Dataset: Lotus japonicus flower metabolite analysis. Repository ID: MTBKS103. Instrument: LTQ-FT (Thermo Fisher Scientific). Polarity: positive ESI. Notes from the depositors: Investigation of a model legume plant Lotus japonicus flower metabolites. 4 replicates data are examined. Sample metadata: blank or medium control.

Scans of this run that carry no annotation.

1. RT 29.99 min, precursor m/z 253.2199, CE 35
major, > 33 %: [207.065]
moderate, 8–33 %: [208.148]
minor, ≤ 8 %: [211.067]

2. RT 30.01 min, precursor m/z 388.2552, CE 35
major, > 33 %: [371.190]
moderate, 8–33 %: [372.280]

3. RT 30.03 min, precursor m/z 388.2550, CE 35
major, > 33 %: [371.110]
moderate, 8–33 %: [372.183]

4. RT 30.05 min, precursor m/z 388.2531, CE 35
major, > 33 %: [371.158]
moderate, 8–33 %: [372.163]

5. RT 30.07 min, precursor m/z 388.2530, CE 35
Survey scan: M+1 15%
major, > 33 %: [371.129]
moderate, 8–33 %: [372.226]

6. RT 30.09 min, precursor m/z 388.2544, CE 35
major, > 33 %: [371.154]
moderate, 8–33 %: [372.163]

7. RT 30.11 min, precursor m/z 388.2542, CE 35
major, > 33 %: [371.125]
moderate, 8–33 %: [372.292]

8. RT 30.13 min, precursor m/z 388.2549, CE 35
major, > 33 %: [371.214]
moderate, 8–33 %: [372.271]

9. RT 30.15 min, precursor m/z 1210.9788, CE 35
major, > 33 %: [1040.738, 1074.407, 1087.203, 1106.624, 1116.902, 1151.591, 1188.749]
moderate, 8–33 %: [865.686, 1174.943, 1190.142]

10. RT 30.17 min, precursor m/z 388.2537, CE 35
major, > 33 %: [371.152]
moderate, 8–33 %: [372.257]

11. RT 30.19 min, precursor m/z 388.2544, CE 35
major, > 33 %: [371.107]
moderate, 8–33 %: [372.180]

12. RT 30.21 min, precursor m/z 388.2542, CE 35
major, > 33 %: [371.193]
moderate, 8–33 %: [372.243]

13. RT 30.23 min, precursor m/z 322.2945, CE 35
major, > 33 %: [268.218, 277.141, 280.002, 281.079, 282.014, 287.142]
moderate, 8–33 %: [130.112, 149.049, 191.236, 249.206, 258.933, 262.939, 275.129, 276.056, 278.986, 285.026, 297.106, 299.897, 301.043, 303.153, 304.198, 305.182]

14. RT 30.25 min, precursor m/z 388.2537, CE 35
major, > 33 %: [371.193]
moderate, 8–33 %: [372.147]

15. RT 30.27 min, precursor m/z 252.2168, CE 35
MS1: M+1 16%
major, > 33 %: [207.064]
moderate, 8–33 %: [208.105]
minor, ≤ 8 %: [235.045]

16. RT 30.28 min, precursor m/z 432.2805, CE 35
major, > 33 %: [415.168]
moderate, 8–33 %: [416.213]

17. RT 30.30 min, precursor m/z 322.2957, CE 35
major, > 33 %: [149.178, 268.250, 275.090, 276.114, 277.087, 281.056, 286.952, 303.078, 304.126, 304.993]
moderate, 8–33 %: [130.040, 135.047, 190.996, 209.214, 211.870, 249.310, 259.113, 263.113, 265.250, 282.007, 298.098, 299.945]

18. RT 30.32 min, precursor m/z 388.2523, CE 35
major, > 33 %: [371.154]
moderate, 8–33 %: [372.235]

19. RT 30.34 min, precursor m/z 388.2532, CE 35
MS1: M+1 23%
major, > 33 %: [371.182]
moderate, 8–33 %: [372.265]

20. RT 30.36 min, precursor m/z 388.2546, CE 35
major, > 33 %: [371.182]
moderate, 8–33 %: [372.252]

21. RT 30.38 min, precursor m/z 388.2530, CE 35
major, > 33 %: [371.174]
moderate, 8–33 %: [372.193]

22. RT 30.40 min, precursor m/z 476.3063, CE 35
major, > 33 %: [459.181]
moderate, 8–33 %: [460.173]

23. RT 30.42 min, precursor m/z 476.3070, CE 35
major, > 33 %: [459.142]
moderate, 8–33 %: [460.161]

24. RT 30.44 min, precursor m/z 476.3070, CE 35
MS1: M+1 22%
major, > 33 %: [459.228]
moderate, 8–33 %: [460.289]

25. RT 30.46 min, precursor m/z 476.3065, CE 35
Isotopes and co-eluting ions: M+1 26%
major, > 33 %: [459.221]
moderate, 8–33 %: [460.153]

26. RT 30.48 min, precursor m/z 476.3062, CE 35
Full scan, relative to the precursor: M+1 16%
major, > 33 %: [459.151]
moderate, 8–33 %: [460.195]

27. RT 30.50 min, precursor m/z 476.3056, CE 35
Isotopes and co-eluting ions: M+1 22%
major, > 33 %: [459.225]
moderate, 8–33 %: [460.294]

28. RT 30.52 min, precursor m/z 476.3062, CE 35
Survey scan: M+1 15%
major, > 33 %: [459.217]
moderate, 8–33 %: [460.203]

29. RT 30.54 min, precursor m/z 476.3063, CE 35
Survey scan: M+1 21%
major, > 33 %: [459.189]
moderate, 8–33 %: [460.268]

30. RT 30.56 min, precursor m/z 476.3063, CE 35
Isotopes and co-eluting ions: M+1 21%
major, > 33 %: [459.172]
moderate, 8–33 %: [460.277]

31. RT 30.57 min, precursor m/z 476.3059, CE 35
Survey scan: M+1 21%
major, > 33 %: [459.152]
moderate, 8–33 %: [460.259]

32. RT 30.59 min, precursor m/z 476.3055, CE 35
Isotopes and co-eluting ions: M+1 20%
major, > 33 %: [459.227]
moderate, 8–33 %: [460.164]

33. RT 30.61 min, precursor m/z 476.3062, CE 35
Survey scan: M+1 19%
major, > 33 %: [459.184]
moderate, 8–33 %: [460.178]

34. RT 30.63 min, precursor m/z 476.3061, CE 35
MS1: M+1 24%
major, > 33 %: [459.206]
moderate, 8–33 %: [460.261]

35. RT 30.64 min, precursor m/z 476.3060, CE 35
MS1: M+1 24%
major, > 33 %: [459.180]
moderate, 8–33 %: [460.250]

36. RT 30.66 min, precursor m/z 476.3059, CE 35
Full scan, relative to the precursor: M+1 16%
major, > 33 %: [459.206]
moderate, 8–33 %: [460.163]

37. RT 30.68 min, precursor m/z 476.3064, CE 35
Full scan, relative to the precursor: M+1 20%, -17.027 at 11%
major, > 33 %: [459.146]
moderate, 8–33 %: [460.140]

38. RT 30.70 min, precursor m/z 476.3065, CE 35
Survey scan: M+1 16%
major, > 33 %: [459.191]
moderate, 8–33 %: [460.247]

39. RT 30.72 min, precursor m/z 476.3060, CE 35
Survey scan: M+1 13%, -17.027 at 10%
major, > 33 %: [459.190]
moderate, 8–33 %: [460.254]

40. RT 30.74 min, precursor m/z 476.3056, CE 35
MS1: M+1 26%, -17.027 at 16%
major, > 33 %: [459.192]
moderate, 8–33 %: [460.246]

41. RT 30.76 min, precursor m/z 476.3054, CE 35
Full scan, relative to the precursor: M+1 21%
major, > 33 %: [459.178]
moderate, 8–33 %: [460.210]

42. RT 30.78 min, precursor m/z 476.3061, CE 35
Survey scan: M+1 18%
major, > 33 %: [459.192]
moderate, 8–33 %: [460.274]

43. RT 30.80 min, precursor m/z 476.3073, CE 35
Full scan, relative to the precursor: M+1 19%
major, > 33 %: [459.179]
moderate, 8–33 %: [460.251]

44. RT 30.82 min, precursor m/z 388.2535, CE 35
major, > 33 %: [371.146]
moderate, 8–33 %: [372.300]

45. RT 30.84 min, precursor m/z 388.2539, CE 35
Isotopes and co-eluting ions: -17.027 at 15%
major, > 33 %: [371.206]
moderate, 8–33 %: [372.242]

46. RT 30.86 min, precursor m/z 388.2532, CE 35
major, > 33 %: [371.165]
moderate, 8–33 %: [372.182]

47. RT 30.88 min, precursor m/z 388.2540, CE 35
major, > 33 %: [371.144]
moderate, 8–33 %: [372.154]

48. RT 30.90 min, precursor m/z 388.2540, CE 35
major, > 33 %: [371.100]
moderate, 8–33 %: [372.146]

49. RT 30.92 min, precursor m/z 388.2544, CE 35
major, > 33 %: [371.181]
moderate, 8–33 %: [372.142]

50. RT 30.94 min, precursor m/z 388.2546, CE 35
major, > 33 %: [371.153]
moderate, 8–33 %: [372.256]

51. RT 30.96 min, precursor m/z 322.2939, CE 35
major, > 33 %: [148.983, 248.907, 268.159, 276.161, 277.079, 280.922, 282.034, 287.074, 303.104, 304.247, 305.101]
moderate, 8–33 %: [201.253, 205.159, 207.030, 208.903, 211.876, 229.119, 275.114, 278.202, 280.003, 292.292, 294.346]

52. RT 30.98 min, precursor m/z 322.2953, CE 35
major, > 33 %: [249.247, 268.095, 274.831, 277.151, 279.936, 281.082, 282.181, 287.083, 303.132, 304.163, 305.001]
moderate, 8–33 %: [124.877, 149.063, 209.019, 239.991, 265.183, 266.146, 275.990, 279.077, 285.005, 301.265, 302.094]

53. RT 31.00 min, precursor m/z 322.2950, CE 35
major, > 33 %: [275.164, 277.161, 280.061, 281.062, 282.117, 303.234, 305.134]
moderate, 8–33 %: [130.115, 149.145, 156.112, 209.043, 227.220, 237.108, 249.146, 261.020, 263.241, 268.250, 276.310, 284.760, 298.265, 299.765, 304.152]

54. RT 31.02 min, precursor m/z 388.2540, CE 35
major, > 33 %: [371.118]
moderate, 8–33 %: [372.215]

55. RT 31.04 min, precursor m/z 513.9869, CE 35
major, > 33 %: [318.925, 353.111, 367.231, 379.082, 399.836, 432.887, 446.911, 452.773, 456.186, 459.372, 460.212, 466.359, 467.046, 467.892, 468.854, 470.053, 472.438, 491.251, 494.078, 494.812]
moderate, 8–33 %: [401.934, 425.745]

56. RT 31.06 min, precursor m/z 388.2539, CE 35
major, > 33 %: [371.217]
moderate, 8–33 %: [372.280]

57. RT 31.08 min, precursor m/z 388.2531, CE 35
major, > 33 %: [371.146]
moderate, 8–33 %: [372.186]

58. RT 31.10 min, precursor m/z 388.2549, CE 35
major, > 33 %: [371.196]
moderate, 8–33 %: [372.186]

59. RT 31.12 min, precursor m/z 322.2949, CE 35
major, > 33 %: [274.987, 275.937, 276.954, 279.294, 280.159, 281.038, 282.258, 303.242, 305.060]
moderate, 8–33 %: [148.942, 249.122, 253.221, 262.012, 262.981, 264.976, 268.111, 269.096, 285.102, 287.020, 298.259, 301.233, 304.145]

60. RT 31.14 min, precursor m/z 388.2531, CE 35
major, > 33 %: [371.168]
moderate, 8–33 %: [372.152]

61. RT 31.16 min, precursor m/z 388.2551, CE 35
major, > 33 %: [371.172]
moderate, 8–33 %: [372.169]

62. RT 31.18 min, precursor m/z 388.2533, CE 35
major, > 33 %: [371.175]
moderate, 8–33 %: [372.269]

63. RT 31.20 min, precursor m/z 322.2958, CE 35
major, > 33 %: [268.104, 277.122, 280.074, 281.077, 281.951, 287.031, 303.184, 304.133, 305.094]
moderate, 8–33 %: [149.102, 190.844, 205.072, 221.168, 228.929, 249.020, 262.097, 275.164, 276.043, 278.197, 285.780, 301.184, 307.844]
